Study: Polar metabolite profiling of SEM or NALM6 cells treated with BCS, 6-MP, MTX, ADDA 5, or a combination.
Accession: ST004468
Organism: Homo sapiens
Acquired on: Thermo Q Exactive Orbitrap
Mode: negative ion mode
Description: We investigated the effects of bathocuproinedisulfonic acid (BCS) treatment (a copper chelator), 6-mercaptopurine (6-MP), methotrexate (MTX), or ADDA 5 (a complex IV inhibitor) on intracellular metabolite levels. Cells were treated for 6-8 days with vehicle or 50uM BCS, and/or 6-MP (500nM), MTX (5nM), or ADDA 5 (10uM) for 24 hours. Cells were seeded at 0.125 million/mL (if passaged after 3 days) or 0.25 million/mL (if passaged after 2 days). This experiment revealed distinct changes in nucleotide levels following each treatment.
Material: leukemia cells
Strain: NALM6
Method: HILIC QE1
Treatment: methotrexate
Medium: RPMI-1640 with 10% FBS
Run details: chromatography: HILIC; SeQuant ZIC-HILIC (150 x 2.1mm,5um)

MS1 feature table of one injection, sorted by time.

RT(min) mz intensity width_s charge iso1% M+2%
10.35 104.035 3.7e5 16 - - -
10.35 135.072 3.6e5 19 - - -
10.37 134.048 2.5e6 13 - - -
10.37 127.999 1.7e6 10 - - -
10.37 157.012 1.1e6 23 - - -
10.37 177.031 5.5e5 48 - - -
10.37 293.176 4.5e5 13 1 29 -
10.37 322.981 3.7e5 6 1 16 -
10.37 308.981 3.5e5 8 - - -
10.37 362.085 3.3e5 13 - - -
10.40 346.056 1.0e6 9 - - -
10.40 369.012 8.9e5 8 1 14 -
10.40 402.996 5.6e5 9 - - -
10.40 350.976 5.4e5 19 1 16 -
10.40 307.989 4.0e5 13 - - -
10.40 280.029 3.3e5 9 - - -
10.40 291.084 3.2e5 15 - - -
10.43 357.970 4.0e6 8 1 14 10
10.43 88.988 2.3e6 6 - - -
10.43 156.030 7.5e5 21 - - -
10.51 127.999 2.2e6 8 - - -
10.51 335.074 8.9e5 16 - - -
10.51 261.949 5.6e5 10 - - -
10.51 132.030 5.1e5 19 - - -
10.51 82.030 3.8e5 6 - - -
10.56 201.052 7.5e5 16 - - -
10.56 135.035 3.2e5 10 - - -
10.58 341.073 4.6e5 14 1 16 -
10.61 174.017 1.0e6 6 - - -
10.61 144.006 4.3e5 6 - - -
10.67 105.019 4.3e6 55 - - -
10.67 127.999 2.7e6 10 - - -
10.67 206.031 1.5e6 16 - - -
10.67 134.047 6.2e5 6 - - -
10.70 422.040 2.4e6 15 - - -
10.72 359.074 4.0e5 9 - - -
10.74 334.023 7.2e5 11 - - -
10.75 127.999 3.7e6 15 1 4 -
10.75 334.011 3.0e6 10 - - -
10.75 404.028 2.7e6 16 1 14 -
10.75 246.991 1.5e6 6 1 11 -
10.75 149.009 1.1e6 15 - - -
10.75 263.022 7.2e5 9 1 3 -
10.75 403.032 6.7e5 16 - - -
10.75 421.043 5.6e5 19 - - -
10.75 316.012 5.6e5 12 - - -
10.75 235.046 5.1e5 14 - - -
10.75 245.994 5.0e5 3 - - -
10.75 319.012 3.9e5 12 - - -
10.75 154.975 3.8e5 15 - - -
10.78 111.009 2.3e6 39 - - -
10.78 188.020 1.4e6 34 - - -
10.80 135.025 4.5e5 23 - - -
10.83 127.004 4.3e6 31 - - -
10.83 578.960 3.9e6 13 1 21 12
10.83 306.986 3.8e6 21 1 11 10
10.83 106.996 3.4e6 21 - - -
10.83 395.969 2.3e6 23 - - -
10.83 123.999 2.3e6 21 1 7 -
10.83 517.998 2.1e6 15 1 23 10
10.83 117.019 1.4e6 52 - - -
10.83 335.074 1.4e6 10 1 10 -
10.83 383.017 1.1e6 17 1 18 -
10.83 129.031 9.7e5 84 - - -
10.83 155.000 9.2e5 16 - - -
10.83 170.010 9.0e5 65 - - -
10.83 184.986 7.9e5 19 - - -
10.83 161.009 7.8e5 23 - - -
10.83 288.976 7.0e5 16 1 26 -
10.83 135.035 5.3e5 16 - - -
10.83 360.058 5.2e5 11 - - -
10.83 259.985 5.1e5 15 - - -
10.83 363.069 4.8e5 22 - - -
10.83 409.100 4.5e5 11 - - -
10.83 158.010 4.3e5 19 - - -
10.83 226.018 3.8e5 21 - - -
10.83 292.068 3.8e5 8 1 3 -
10.83 190.036 3.6e5 49 - - -
10.83 151.051 3.5e5 34 - - -
10.83 395.028 3.5e5 9 - - -
10.83 381.982 3.3e5 13 - - -
10.83 321.001 3.2e5 24 - - -
10.86 424.043 2.2e6 9 - - -
10.86 337.023 1.4e6 7 1 12 -
10.86 313.005 1.3e6 10 1 6 -
10.86 406.044 9.6e5 10 1 12 -
10.86 335.017 9.4e5 23 - - -
10.86 379.966 6.3e5 16 - - -
10.86 409.044 5.0e5 11 - - -
10.86 237.026 4.6e5 13 - - -
10.86 179.020 3.7e5 10 - - -
10.86 229.977 3.5e5 11 - - -
10.86 236.500 3.4e5 10 - - -
10.86 312.008 3.2e5 10 - - -
10.94 426.058 1.7e6 7 - - -
10.94 100.988 9.3e5 10 - - -
10.94 267.036 7.0e5 11 1 11 -
10.94 235.027 6.7e5 11 - - -
10.94 441.051 5.7e5 7 1 13 -
10.94 191.037 4.1e5 13 - - -
10.94 193.036 3.3e5 16 - - -
10.94 285.026 3.1e5 9 - - -
10.96 242.031 6.8e5 13 1 13 -
10.97 304.000 1.6e6 5 - - -
10.97 424.055 1.2e6 10 - - -
10.97 233.011 1.2e6 4 1 8 -
10.97 161.027 4.6e5 13 - - -
10.97 423.059 3.4e5 13 - - -
10.97 338.967 3.3e5 5 - - -
10.99 133.014 2.2e6 15 1 5 -
10.99 110.970 1.4e6 10 - - -
10.99 200.966 1.1e6 19 - - -
10.99 296.026 1.0e6 10 - - -
10.99 278.016 8.7e5 10 1 10 -
11.02 204.980 1.0e6 8 - - -
11.05 362.085 2.6e6 5 1 13 3
11.05 263.022 2.3e6 5 1 7 -
11.05 322.972 1.8e6 5 1 7 5
11.05 233.011 1.5e6 4 - - -
11.05 202.942 1.4e6 11 - - -
11.05 128.968 1.4e6 10 - - -
11.05 245.011 1.4e6 4 1 11 -
11.05 289.001 1.3e6 5 1 10 -
11.05 132.995 1.3e6 8 - - -
11.05 154.947 1.2e6 5 - - -
11.05 299.917 1.1e6 4 1 31 -
11.05 201.052 1.0e6 15 - - -
11.05 221.939 9.3e5 5 - - -
11.05 336.058 8.6e5 5 1 13 -
11.05 300.914 8.3e5 5 - - -
11.05 200.953 7.7e5 11 - - -
11.05 304.012 7.4e5 5 1 11 -
11.05 546.989 7.3e5 5 - - -
11.05 320.991 7.1e5 5 - - -
11.05 149.954 6.8e5 5 - - -
11.05 234.903 6.4e5 9 - - -
11.05 340.982 6.1e5 5 - - -
11.05 262.025 5.4e5 5 - - -
11.05 286.002 5.2e5 5 - - -
11.05 418.960 5.1e5 5 - - -
11.05 273.006 4.2e5 5 - - -
11.05 244.015 4.0e5 6 - - -
11.05 232.015 3.7e5 4 - - -
11.05 173.026 3.5e5 15 - - -
11.05 376.895 3.5e5 5 - - -
11.05 277.018 3.2e5 11 - - -
11.07 261.006 3.4e5 5 - - -
11.07 410.991 3.3e5 9 1 25 -
11.07 290.949 1.9e6 7 1 14 13
11.07 226.932 1.3e6 5 - - -
11.07 169.014 1.1e6 15 - - -
11.07 155.000 9.6e5 8 - - -
11.07 324.899 5.8e5 9 - - -
11.07 321.009 5.2e5 11 1 23 -
11.07 283.265 4.7e5 5 - - -
11.07 305.063 4.4e5 8 1 6 -
11.07 382.966 3.5e5 5 - - -
11.07 409.100 3.2e5 5 - - -
11.16 221.939 4.8e5 6 - - -
11.16 88.992 4.4e5 7 - - -
11.18 204.999 3.8e6 15 1 7 -
11.18 289.001 1.0e6 6 - - -
11.18 155.000 7.1e5 7 - - -
11.18 286.002 3.9e5 7 - - -
11.26 127.004 2.7e6 11 - - -
11.26 88.991 4.3e5 11 - - -
11.26 588.076 3.3e5 11 1 25 -
11.29 289.001 9.3e5 6 - - -
11.29 288.950 6.0e5 5 - - -
11.29 286.002 3.7e5 6 - - -
11.32 235.010 2.0e6 5 1 8 -
11.32 186.005 1.2e6 20 - - -
11.32 134.047 1.2e6 44 - - -
11.32 210.973 8.8e5 8 - - -
11.32 335.063 8.7e5 13 - - -
11.32 137.036 7.8e5 41 - - -
11.32 142.015 7.3e5 13 - - -
11.32 166.975 5.9e5 8 - - -
11.32 347.967 5.0e5 11 - - -
11.32 231.015 4.8e5 8 - - -
11.32 170.994 4.1e5 10 - - -
11.32 307.990 4.0e5 8 - - -
11.32 382.966 4.0e5 11 1 15 -
11.32 248.974 3.4e5 5 - - -
11.32 273.007 3.2e5 5 - - -
11.35 96.960 2.2e6 16 - - -
11.35 174.017 7.2e5 5 - - -
11.35 73.017 6.9e5 7 - - -
11.48 220.940 4.4e5 5 - - -
11.51 216.015 4.3e6 10 1 7 -
11.51 123.009 3.7e6 15 1 7 -
11.51 111.009 2.4e6 26 - - -
11.51 124.017 2.3e6 15 - - -
11.51 251.962 2.0e6 5 2 23 -
11.51 402.996 2.0e6 13 1 12 4
11.51 125.024 1.8e6 18 - - -
11.51 362.085 1.5e6 10 1 11 3
11.51 504.931 1.4e6 10 1 30 17
11.51 80.965 1.4e6 57 - - -
11.51 270.992 9.5e5 9 1 8 -
